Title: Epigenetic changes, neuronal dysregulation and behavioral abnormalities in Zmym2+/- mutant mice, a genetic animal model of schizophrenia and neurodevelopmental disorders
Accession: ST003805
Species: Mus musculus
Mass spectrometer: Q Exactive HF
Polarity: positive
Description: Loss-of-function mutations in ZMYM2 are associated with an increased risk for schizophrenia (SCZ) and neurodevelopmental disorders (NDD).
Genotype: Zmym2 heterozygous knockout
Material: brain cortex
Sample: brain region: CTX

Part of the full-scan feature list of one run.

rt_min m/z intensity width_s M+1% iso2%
7.48 102.128 1.4e6 1 - -
7.49 102.128 1.5e6 1 - -
7.49 114.066 6.7e5 2 - -
7.49 104.107 4.2e5 2 6 -
7.49 124.087 2.2e6 3 - -
7.49 144.982 3.1e5 7 - -
7.51 124.087 2.2e6 2 - -
7.51 143.154 3.3e5 2 - -
7.51 100.076 1.6e6 2 - -
7.51 102.128 1.5e6 1 - -
7.51 170.129 5.7e5 3 - -
7.52 101.071 7.1e5 8 - -
7.52 114.066 6.7e5 2 - -
7.52 124.087 2.2e6 5 - -
7.52 143.154 3.3e5 4 - -
7.53 118.086 1.8e6 1 - -
7.53 170.129 6.1e5 1 - -
7.53 104.107 4.1e5 9 - -
7.53 162.050 3.9e5 1 - -
7.53 126.137 8.7e5 1 - -
7.54 158.027 2.9e5 9 - -
7.54 170.100 3.4e5 1 3 5
7.55 100.076 1.7e6 4 - -
7.55 80.131 1.2e6 1 - -
7.55 298.025 5.1e5 3 10 -
7.55 102.128 1.9e6 3 - -
7.55 114.066 9.0e5 2 - -
7.55 162.050 8.6e5 2 5 -
7.56 80.131 2.9e6 1 - -
7.56 198.185 1.3e6 8 - -
7.56 100.112 2.4e5 29 - -
7.56 127.140 5.9e5 1 - -
7.57 72.081 1.7e6 3 - -
7.57 170.100 9.9e5 2 8 -
7.58 170.129 6.6e5 3 - -
7.58 90.977 4.8e5 1 - -
7.58 127.140 8.6e5 1 3 -
7.58 83.060 2.4e5 6 - -
7.59 72.081 1.8e6 2 5 -
7.59 162.050 7.7e5 1 - -
7.59 125.131 4.4e5 3 - -
7.59 306.075 2.6e5 5 - -
7.59 102.128 2.8e6 3 7 -
7.59 114.066 1.0e6 2 - -
7.59 196.170 8.3e5 5 - -
7.59 756.550 2.5e5 5 38 -
7.59 124.087 2.3e6 1 - -
7.59 100.076 1.8e6 5 - -
7.59 198.185 1.3e6 3 - -
7.59 170.129 6.4e5 5 9 3
7.59 123.056 2.9e5 4 8 -
7.59 229.155 2.6e5 4 10 -
7.60 75.100 4.9e5 23 - -
7.60 141.066 2.8e5 4 8 -
7.61 158.027 3.0e5 4 - -
7.61 83.060 2.9e5 2 - -
7.62 114.066 1.0e6 1 - -
7.62 101.071 6.6e5 1 - -
7.62 148.097 4.0e5 5 9 -
7.62 100.112 2.4e5 9 - -
7.63 124.087 2.1e6 1 - -
7.63 165.114 5.1e5 21 9 -
7.63 171.186 2.6e5 35 - -
7.63 288.289 6.7e5 13 - -
7.63 225.135 3.3e5 14 - -
7.63 123.056 2.7e5 2 - -
7.64 101.071 6.2e5 6 - -
7.64 132.102 3.8e5 2 - -
7.64 162.076 8.9e5 4 - -
7.64 144.982 3.9e5 13 - -
7.65 102.128 2.2e6 2 - -
7.65 143.154 3.4e5 8 - -
7.65 125.071 2.6e5 5 - -
7.66 87.044 2.2e6 1 13 -
7.66 86.060 1.8e6 1 - -
7.67 106.086 2.4e6 1 - -
7.67 590.322 4.3e5 4 32 8
7.67 349.054 4.2e5 6 - -
7.67 300.106 3.2e5 3 14 -
7.68 88.076 7.4e5 1 - -
7.69 568.340 1.4e6 5 35 8
7.69 114.066 1.3e6 5 - -
7.69 566.322 5.1e5 2 33 -
7.69 100.076 1.9e6 4 - -
7.69 88.076 1.4e6 1 - -
7.69 278.125 3.5e5 2 18 -
7.70 192.024 3.9e5 2 - -
7.70 102.128 1.7e6 4 - -
7.70 198.185 1.3e6 3 - -
7.70 128.071 2.7e5 3 - -
7.71 124.087 1.7e6 2 - -
7.71 84.044 1.2e6 1 - -
7.71 149.064 1.5e6 1 - -
7.71 223.972 1.2e6 1 - -
7.71 80.050 2.9e5 3 - -
7.72 88.076 2.1e6 2 4 -
7.72 179.982 1.1e6 1 - -
7.72 606.296 8.3e5 2 30 -
7.72 164.009 4.3e5 2 - -
7.72 550.387 3.5e5 3 40 -
7.72 261.928 1.3e6 1 - -
7.72 798.540 7.1e5 2 41 -
7.72 772.524 5.3e5 3 56 -
7.72 207.998 1.5e6 2 6 -
7.72 588.343 4.0e5 2 31 -
7.72 118.123 2.7e5 3 - -
7.73 124.923 1.4e6 1 - -
7.73 666.257 3.4e5 2 58 19
7.73 393.007 2.5e5 2 - -
7.73 152.022 2.6e5 3 - -
7.74 102.055 2.6e6 3 6 -
7.74 120.066 1.1e6 3 - -
7.74 198.185 1.0e6 4 - -
7.74 644.272 5.4e5 3 29 13
7.74 208.884 2.3e6 1 - -
7.74 124.087 1.3e6 1 - -
7.74 245.954 8.3e5 4 - -
7.74 371.025 2.9e5 2 - -
7.75 408.981 2.4e6 3 10 23
7.75 446.937 2.2e6 3 11 28
7.75 263.944 7.2e5 3 - -
7.75 347.905 5.5e5 3 - -
7.75 669.902 2.7e5 2 - -
7.75 413.876 2.7e5 3 - -
7.75 359.905 6.7e5 4 - -
7.75 195.977 1.6e6 4 - -
7.75 484.893 1.2e6 3 11 35
7.75 568.854 7.7e5 2 15 37
7.75 329.915 5.5e5 4 - -
7.75 197.976 2.8e5 4 - -
7.76 652.815 4.7e5 2 - -
7.76 736.777 3.2e5 3 22 53
7.77 513.812 2.0e6 3 11 39
7.77 646.288 6.6e5 5 29 17
7.77 397.860 6.4e5 4 - -
7.77 279.938 2.4e5 4 - -
7.77 429.850 2.6e6 4 8 39
7.77 597.774 1.3e6 3 12 49
7.77 681.734 6.1e5 3 13 70
7.77 710.653 4.9e5 5 - -
7.77 765.695 4.0e5 3 17 61
7.77 435.816 2.5e5 5 - -
7.77 442.796 2.5e5 6 - -
7.78 542.732 2.6e6 4 8 -
7.78 374.808 2.6e6 5 4 34
7.78 460.768 1.5e6 5 6 18
7.78 712.651 3.2e5 4 - -
7.78 120.066 9.2e5 2 - -
7.78 126.921 3.3e5 6 - -
7.78 601.769 2.6e5 5 - -
7.79 544.730 1.3e6 4 - -
7.79 626.692 8.4e5 5 - -
7.79 298.811 3.7e5 6 - -
7.80 296.813 1.2e6 6 - -
7.80 214.850 1.1e6 7 - -
7.80 380.774 9.9e5 6 - -
7.80 291.850 8.6e5 5 - -
7.80 252.045 7.1e5 8 12 -
7.80 176.894 5.9e5 9 - -
7.80 628.690 4.9e5 5 - -
7.80 190.912 4.3e5 11 - -
7.80 464.736 4.1e5 6 - -
7.80 210.882 4.0e5 5 - -
7.80 358.834 3.7e5 7 - -
7.80 517.808 3.0e5 5 - -
7.80 564.324 3.0e5 5 - -
7.80 546.727 2.7e5 5 - -
7.80 120.066 6.1e5 1 - -
7.80 433.846 3.6e5 4 - -
7.80 382.772 3.5e5 6 - -
7.80 548.698 3.0e5 5 - -
7.80 100.076 1.4e6 2 - -
7.80 102.128 1.3e6 3 - -
7.80 274.873 1.0e6 9 - -
7.80 265.923 7.5e5 4 - -
7.81 124.087 1.4e6 4 - -
7.81 349.884 8.5e5 5 - -
7.82 225.970 9.1e5 2 - -
7.82 183.960 5.7e5 5 - -
7.82 120.066 4.5e5 2 - -
7.82 351.882 2.7e5 3 - -
7.82 106.050 2.1e6 4 4 -
7.83 106.050 2.2e6 3 4 -
7.83 124.087 1.5e6 1 - -
7.84 86.060 1.8e6 2 - -
7.84 561.314 8.6e5 4 - -
7.84 196.170 6.4e5 2 - -
7.84 644.272 3.1e5 5 31 -
7.85 560.311 2.6e6 5 - -
7.86 102.128 1.4e6 3 - -
7.86 130.050 1.3e6 1 - -
7.86 282.119 1.0e6 4 12 -
7.86 106.050 1.5e6 1 - -
7.86 101.071 4.3e5 1 - -
7.86 158.027 3.4e5 22 - -
7.87 150.112 4.7e5 1 - -
7.87 181.962 1.2e6 2 - -
7.88 196.878 2.5e5 9 - -
7.88 320.075 1.5e6 4 11 -
7.88 196.170 7.3e5 3 - -
7.88 198.185 1.2e6 6 - -
7.88 114.066 7.2e5 2 - -
7.89 124.923 1.5e6 1 - -
7.89 144.982 3.0e5 8 - -
7.90 86.060 1.4e6 2 - -
7.90 164.128 3.5e5 4 - -
7.91 118.086 1.1e6 7 - -
7.91 255.097 3.4e5 6 14 -
7.91 315.059 2.9e5 4 12 -
7.92 188.068 2.4e6 4 8 8
7.92 102.128 1.3e6 1 - -
7.92 277.103 9.0e5 5 11 -
7.93 100.076 1.8e6 10 - -
7.94 124.087 1.7e6 3 - -
7.94 618.256 1.4e6 5 29 12
7.94 86.060 1.4e6 2 - -
7.94 518.322 4.3e5 4 28 -
7.94 734.569 3.5e5 16 45 -
7.94 165.967 2.4e6 4 3 15
7.94 123.056 3.3e5 15 8 -
7.94 132.102 2.7e5 17 11 -
7.95 661.299 3.4e5 3 36 15
7.95 104.107 2.2e6 2 - -
7.95 198.185 1.3e6 3 - -
7.96 124.087 1.6e6 2 - -
7.96 102.128 1.3e6 2 - -
7.96 130.050 1.0e6 5 - -
7.96 196.170 8.1e5 5 - -
7.96 246.170 7.9e5 5 12 -
7.96 384.002 6.3e5 5 13 15
7.96 120.066 3.3e5 11 - -
7.96 772.524 3.3e5 12 43 -
7.96 761.587 2.7e5 13 26 -
7.96 84.911 2.7e5 1 - -
7.97 114.066 8.9e5 3 - -
7.97 494.324 4.3e5 5 26 -
7.97 347.050 3.5e5 5 10 7
7.97 348.044 3.0e5 4 9 -
7.98 134.045 2.2e6 2 - -
7.98 196.170 8.0e5 2 - -
7.98 84.911 6.6e5 1 - -
7.98 532.280 6.0e5 4 26 -
7.98 330.073 5.2e5 5 12 -
7.99 421.958 2.7e5 5 - -
7.99 87.044 2.1e6 2 - -
8.00 84.044 5.1e5 7 - -
8.00 87.044 2.0e6 4 - -
8.00 100.076 1.8e6 3 - -
8.00 198.185 1.5e6 5 - -
8.00 86.060 1.2e6 8 - -
8.00 152.022 3.6e5 5 - -
8.00 158.027 3.3e5 5 - -
8.01 132.066 4.3e5 1 - -
8.01 216.085 3.2e5 70 - -
8.01 147.121 1.6e6 1 - -
8.01 102.128 1.1e6 1 - -
8.01 116.034 5.5e5 2 - -
8.01 209.957 3.7e5 3 - -
8.02 86.909 5.1e5 2 - -
8.02 118.061 3.0e5 4 - -
8.03 122.925 8.0e5 2 - -
8.03 124.087 1.8e6 4 - -
8.03 84.911 1.2e6 5 - -
8.03 102.128 1.1e6 1 - -
8.03 106.086 5.1e5 6 - -
8.03 174.896 3.3e5 13 - -
8.04 147.121 8.6e5 2 - -
8.04 130.050 8.0e5 2 - -
8.04 348.070 5.0e5 8 12 -
8.04 209.957 4.7e5 1 - -
8.04 104.071 3.0e6 1 - -
8.04 132.066 9.9e5 3 5 -
8.04 114.066 9.0e5 7 - -
8.05 120.102 1.8e6 1 - -
8.05 133.061 1.5e6 2 - -
8.05 116.034 8.0e5 2 - -
8.05 150.105 6.6e5 2 - -
8.05 208.973 4.1e5 2 - -
8.06 90.091 2.1e6 1 - -
8.06 194.033 6.2e5 2 - -
8.07 90.091 2.7e6 2 - -
8.07 88.039 1.1e6 8 4 -
8.07 130.050 7.5e5 2 - -
8.07 133.061 1.9e6 2 4 -
8.07 100.076 1.8e6 2 - -
8.07 124.087 1.7e6 2 - -
8.07 132.066 7.5e5 1 - -
8.07 208.973 6.0e5 2 5 17
8.07 86.909 2.8e5 3 - -
8.07 506.265 2.4e5 4 30 -
8.08 150.105 1.1e6 3 7 31
8.08 194.033 9.1e5 1 7 8
8.08 87.044 8.1e5 1 - -
8.08 171.017 6.8e5 4 4 8
8.08 76.039 1.7e6 3 3 -
8.09 133.061 1.7e6 4 - -
8.09 116.034 8.3e5 2 - -
8.09 152.022 6.1e5 7 5 -
8.09 208.973 5.6e5 2 5 18
8.09 102.091 5.2e5 4 6 -
8.09 121.106 3.2e5 4 - -
8.09 90.091 2.7e6 1 - -
8.09 138.055 5.3e5 4 8 -
8.10 102.128 9.9e5 3 - -
8.10 130.050 7.8e5 1 - -
8.11 90.091 2.4e6 2 - -
8.11 124.087 1.7e6 1 - -
8.11 87.044 7.2e5 3 - -
8.11 147.076 6.7e5 1 - -
8.11 125.071 2.9e5 30 - -
8.11 185.032 9.8e5 1 - -
8.11 209.957 3.5e5 3 - -
8.11 247.167 1.3e6 14 - -
8.11 130.050 1.2e6 1 - -
8.12 124.087 1.6e6 2 - -
8.12 222.988 4.9e5 1 - -
8.12 106.086 3.9e5 3 - -
8.13 196.170 7.7e5 1 - -
8.13 130.086 3.2e5 2 - -
8.13 169.058 3.2e5 1 - -
8.14 207.014 4.3e5 1 - -
8.14 84.044 1.3e6 1 - -
8.14 101.071 8.2e5 2 - -
8.14 76.076 7.2e5 4 6 -
8.15 100.076 1.9e6 4 - -
8.15 124.087 1.6e6 2 - -
8.15 198.185 1.4e6 6 - -
8.15 114.066 9.6e5 2 - -
8.15 156.077 2.9e5 1 - -
8.15 90.055 1.5e6 3 - -
8.15 168.006 1.3e6 1 - -
8.16 185.024 2.4e5 5 - -
8.16 207.014 1.1e6 2 - -
8.16 102.128 9.6e5 6 - -
8.16 110.027 8.3e5 4 - -
8.17 90.055 1.4e6 1 - -
8.17 76.076 8.3e5 2 - -
8.17 106.086 5.7e5 11 - -
8.17 164.092 3.5e5 4 - -
8.18 86.060 9.3e5 6 - -
8.18 171.076 3.2e5 5 - -
8.19 90.055 1.1e6 4 - -
8.19 156.077 8.4e5 5 8 -
8.19 188.034 5.3e5 6 - -
8.19 207.014 1.2e6 2 9 -
8.19 87.044 1.0e6 7 6 -
8.19 151.048 7.7e5 5 - -
8.19 152.032 6.0e5 6 - -
8.20 101.071 1.9e6 4 - -
8.20 168.006 1.9e6 3 - -
8.20 247.166 1.9e6 4 - -
8.20 148.073 1.4e6 5 - -
8.20 186.029 8.2e5 6 - -
8.20 131.047 3.0e5 4 - -
8.21 114.066 1.1e6 4 - -
8.21 100.076 2.1e6 2 - -
8.21 168.006 1.9e6 2 7 -
8.21 232.154 5.4e5 5 17 -
8.22 158.027 4.4e5 12 - -
8.22 185.035 1.7e6 2 - -
8.22 76.076 9.3e5 2 - -
8.23 100.076 2.0e6 2 - -
8.23 124.087 1.7e6 4 - -
8.23 198.185 1.6e6 4 - -
8.23 101.071 1.5e6 3 - -
8.23 185.037 7.5e5 2 - -
8.23 144.982 3.5e5 22 - -
8.23 231.124 3.1e5 32 19 -
8.23 161.092 5.0e5 4 9 -
8.23 170.092 2.6e5 4 - -
8.24 199.048 5.4e5 5 - -
8.24 185.039 2.5e5 7 - -
8.25 168.006 8.8e5 2 - -
8.25 196.170 8.9e5 8 - -
8.26 86.060 7.8e5 11 - -
8.26 185.029 2.9e5 1 - -
8.27 124.087 1.8e6 2 - -
8.28 100.076 2.0e6 3 - -
8.28 114.067 1.4e6 7 - -
8.28 217.130 4.1e5 1 - -
8.29 70.065 1.4e6 4 7 -
8.29 229.059 7.2e5 5 10 7
8.29 118.075 2.6e5 3 - -
8.29 124.087 2.4e6 1 - -
8.29 196.170 9.1e5 5 - -
8.30 198.185 1.5e6 3 - -
8.30 76.076 1.6e6 6 4 -
8.30 191.103 2.9e5 4 - -
8.31 87.044 5.5e5 8 - -
8.31 169.059 1.1e6 3 - -
8.32 104.071 2.0e6 2 - -
8.32 132.102 6.3e5 2 - -
8.32 198.185 1.5e6 2 - -
8.33 118.086 6.7e5 6 - -
8.33 84.044 6.7e5 1 - -
8.34 196.170 9.4e5 6 - -
8.34 203.139 7.3e5 3 12 -
8.34 102.128 6.8e5 2 - -
8.34 255.085 4.1e5 4 - -
8.34 242.150 3.8e5 4 13 -
